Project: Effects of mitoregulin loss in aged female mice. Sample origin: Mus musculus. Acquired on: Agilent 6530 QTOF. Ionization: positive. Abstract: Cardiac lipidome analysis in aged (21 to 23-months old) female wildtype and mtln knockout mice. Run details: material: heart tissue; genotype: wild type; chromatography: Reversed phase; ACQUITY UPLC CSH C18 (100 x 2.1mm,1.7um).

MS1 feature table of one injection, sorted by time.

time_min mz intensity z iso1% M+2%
5.89 634.452 2.9e3 1 34 -
5.89 1050.447 2.5e3 1 53 -
5.89 679.459 2.5e3 - - -
5.89 968.539 2.4e3 1 68 -
5.89 809.538 2.1e3 2 61 -
5.89 985.528 2.0e3 - - -
5.91 752.552 1.2e4 1 54 -
5.91 826.540 6.4e3 - - -
5.91 894.599 5.9e3 1 60 21
5.91 827.533 4.2e3 - - -
5.91 717.420 3.3e3 1 46 -
5.91 796.558 2.4e3 1 50 -
5.91 738.526 2.2e3 - - -
5.91 737.525 2.0e3 - - -
5.91 680.475 1.9e3 - - -
5.92 850.579 6.8e3 1 52 32
5.92 791.549 2.1e3 - - -
5.93 623.465 5.4e3 2 69 -
5.93 415.980 2.0e3 - - -
5.93 580.458 1.9e3 1 45 -
5.93 876.556 1.8e3 1 67 -
5.95 800.522 1.1e4 1 51 -
5.95 869.612 1.9e3 1 67 -
5.95 465.362 1.8e3 - - -
5.96 449.396 1.5e4 1 31 -
5.98 990.666 3.4e3 1 61 29
5.98 762.538 2.0e3 - - -
5.99 679.708 5.0e3 1 45 -
6.00 705.724 1.2e4 1 53 15
6.00 731.739 9.5e3 1 55 15
6.00 429.373 4.4e3 1 37 -
6.00 413.268 2.3e3 - - -
6.01 701.560 2.9e4 1 44 10
6.01 724.550 2.1e3 - - -
6.01 388.354 1.9e3 - - -
6.02 813.560 2.9e3 - - -
6.04 498.348 1.9e3 2 60 -
6.05 802.536 7.2e3 1 46 -
6.05 679.451 3.0e3 - - -
6.05 539.916 2.3e3 1 31 -
6.06 1372.001 5.5e3 1 97 42
6.06 723.558 4.2e3 - - -
6.06 1422.019 2.9e3 1 86 46
6.06 486.429 2.1e3 1 34 -
6.07 836.527 1.0e4 1 50 -
6.07 790.557 3.9e3 1 56 -
6.07 464.446 2.8e3 1 40 -
6.08 892.532 3.6e3 1 60 -
6.08 870.596 3.0e3 1 49 -
6.08 852.050 2.9e3 - - -
6.08 944.543 2.2e3 1 63 -
6.08 705.532 2.2e3 - - -
6.10 814.573 8.5e3 1 51 -
6.10 808.562 3.6e3 - - -
6.10 851.559 3.1e3 - - -
6.10 827.040 2.9e3 - - -
6.11 816.557 1.2e4 1 48 -
6.11 842.515 7.8e3 1 55 -
6.11 894.529 5.4e3 - - -
6.11 810.563 3.9e3 1 51 -
6.11 667.491 3.2e3 2 90 -
6.11 589.925 3.1e3 2 95 -
6.11 911.514 3.0e3 - - -
6.12 430.655 1.2e4 3 76 -
6.12 809.555 2.1e3 - - -
6.13 1289.946 6.4e3 1 85 44
6.13 704.524 4.1e3 - - -
6.13 976.432 3.4e3 1 55 20
6.14 864.591 2.4e4 1 58 19
6.14 903.571 5.7e3 - - -
6.14 886.572 4.6e3 1 61 -
6.14 795.642 4.4e3 1 52 34
6.15 736.493 4.5e3 - - -
6.15 776.530 3.3e3 1 46 -
6.15 398.327 2.5e3 - - -
6.18 754.540 2.2e4 1 47 14
6.18 495.891 6.1e3 2 72 -
6.18 850.591 5.9e3 1 55 -
6.18 1002.446 4.2e3 1 53 -
6.18 872.578 3.4e3 1 62 -
6.18 904.571 3.4e3 - - -
6.18 839.549 3.3e3 2 110 -
6.18 912.519 2.2e3 1 37 -
6.18 990.771 1.9e3 1 85 -
6.19 920.536 9.2e3 1 61 19
6.19 937.528 4.8e3 1 58 -
6.19 910.512 3.0e3 - - -
6.19 800.553 1.8e3 - - -
6.20 868.526 2.0e4 - - -
6.20 853.054 1.3e4 - - -
6.20 845.067 3.3e3 2 61 -
6.20 846.596 3.1e3 1 56 36
6.21 841.562 8.7e3 2 106 -
6.21 1267.331 8.7e3 2 161 -
6.21 575.907 8.6e3 2 67 -
6.21 836.576 7.2e3 - - -
6.21 1259.341 3.5e3 2 128 -
6.21 427.378 2.9e3 - - -
6.21 1301.817 2.1e3 2 98 -
6.23 1682.107 1.9e4 1 131 75
6.23 1256.339 7.4e3 2 146 -
6.23 1682.612 7.2e3 1 89 31
6.23 1671.108 6.2e3 2 188 -
6.23 542.477 4.2e3 1 38 -
6.23 1663.622 3.1e3 1 58 -
6.23 1675.116 3.1e3 1 57 -
6.23 1248.351 2.8e3 2 137 -
6.23 1687.095 2.3e3 2 119 -
6.24 770.513 6.9e3 1 60 17
6.24 1150.804 3.6e3 1 67 -
6.24 833.226 3.5e3 - - -
6.24 931.685 3.5e3 1 62 -
6.24 1674.617 3.2e3 1 84 -
6.25 1592.064 1.5e4 1 100 59
6.25 835.575 8.2e3 - - -
6.26 902.573 1.1e4 - - -
6.26 1634.108 8.4e3 1 106 63
6.26 1610.109 6.0e3 1 100 61
6.26 1642.081 4.4e3 1 92 -
6.26 1614.053 2.8e3 1 101 70
6.26 738.644 2.3e3 1 54 -
6.27 1560.093 3.0e3 1 109 59
6.28 784.497 4.4e3 1 47 -
6.28 837.578 3.5e3 - - -
6.28 589.925 2.1e3 2 90 -
6.30 698.499 1.6e4 1 49 13
6.30 1511.030 3.1e3 1 102 -
6.30 738.526 2.2e3 - - -
6.30 723.582 1.8e3 - - -
6.31 869.530 9.5e3 - - -
6.31 768.571 6.4e3 1 49 -
6.31 711.541 3.6e3 1 43 -
6.31 721.587 3.3e3 - - -
6.31 464.444 2.5e3 - - -
6.32 826.539 9.6e3 1 60 -
6.32 1671.022 8.0e3 1 121 90
6.32 838.549 5.3e3 1 80 -
6.32 937.528 5.1e3 1 59 25
6.32 911.516 2.0e3 - - -
6.33 870.514 1.6e4 1 60 22
6.33 707.383 9.0e3 1 55 25
6.33 954.596 5.3e3 1 66 45
6.33 1002.446 3.7e3 1 59 24
6.33 1622.104 2.9e3 1 111 66
6.33 752.528 2.9e3 1 56 -
6.34 940.578 1.2e4 1 62 -
6.34 914.545 1.1e4 1 73 37
6.34 886.517 5.7e3 1 69 47
6.34 863.454 5.4e3 1 53 26
6.34 834.053 3.6e3 1 24 -
6.34 369.599 2.5e3 3 57 -
6.34 912.517 2.1e3 - - -
6.34 958.571 1.8e3 1 72 -
6.36 899.518 2.4e3 1 85 53
6.36 798.559 2.2e3 1 53 -
6.36 1633.015 1.9e3 - - -
6.37 1106.783 1.5e4 1 68 26
6.37 430.655 1.2e4 3 82 -
6.37 1289.944 6.8e3 1 83 36
6.38 778.543 1.7e4 1 45 -
6.38 786.544 3.7e3 - - -
6.39 906.602 7.0e3 1 59 23
6.39 539.917 5.2e3 2 82 -
6.39 848.582 3.0e3 1 67 -
6.39 1078.820 2.0e3 1 68 -
6.40 880.586 2.4e4 1 54 -
6.40 882.596 1.3e4 1 47 -
6.40 813.548 3.2e3 - - -
6.40 767.554 2.6e3 - - -
6.40 692.525 2.3e3 1 45 -
6.40 785.573 1.8e3 - - -
6.41 1034.800 2.0e4 1 69 21
6.41 878.570 8.3e3 1 57 -
6.41 345.606 4.1e3 3 66 -
6.43 1598.038 9.9e3 1 105 60
6.43 875.626 6.1e3 1 56 21
6.43 1636.122 3.2e3 1 88 -
6.43 769.555 2.0e3 - - -
6.43 850.253 1.8e3 1 70 69
6.44 1594.085 2.2e4 1 103 55
6.44 1612.124 7.0e3 1 91 52
6.44 1568.067 6.3e3 1 99 58
6.44 1616.067 5.9e3 1 101 -
6.44 889.642 5.0e3 1 57 21
6.44 1544.068 4.1e3 1 96 51
6.44 1586.110 3.9e3 1 106 -
6.44 1644.093 3.2e3 1 99 56
6.44 715.576 2.7e3 1 43 -
6.44 1590.060 2.2e3 1 115 -
6.44 786.559 2.1e3 - - -
6.44 1615.105 2.0e3 - - -
6.44 1640.089 1.9e3 1 122 94
6.45 837.621 2.9e4 1 54 16
6.45 719.570 2.6e4 1 45 -
6.45 419.315 1.0e4 2 56 -
6.45 1620.078 5.3e3 1 77 50
6.45 1562.109 2.5e3 1 87 52
6.46 368.391 2.3e4 1 27 5
6.46 802.539 1.4e4 1 60 -
6.46 738.514 1.1e4 1 48 -
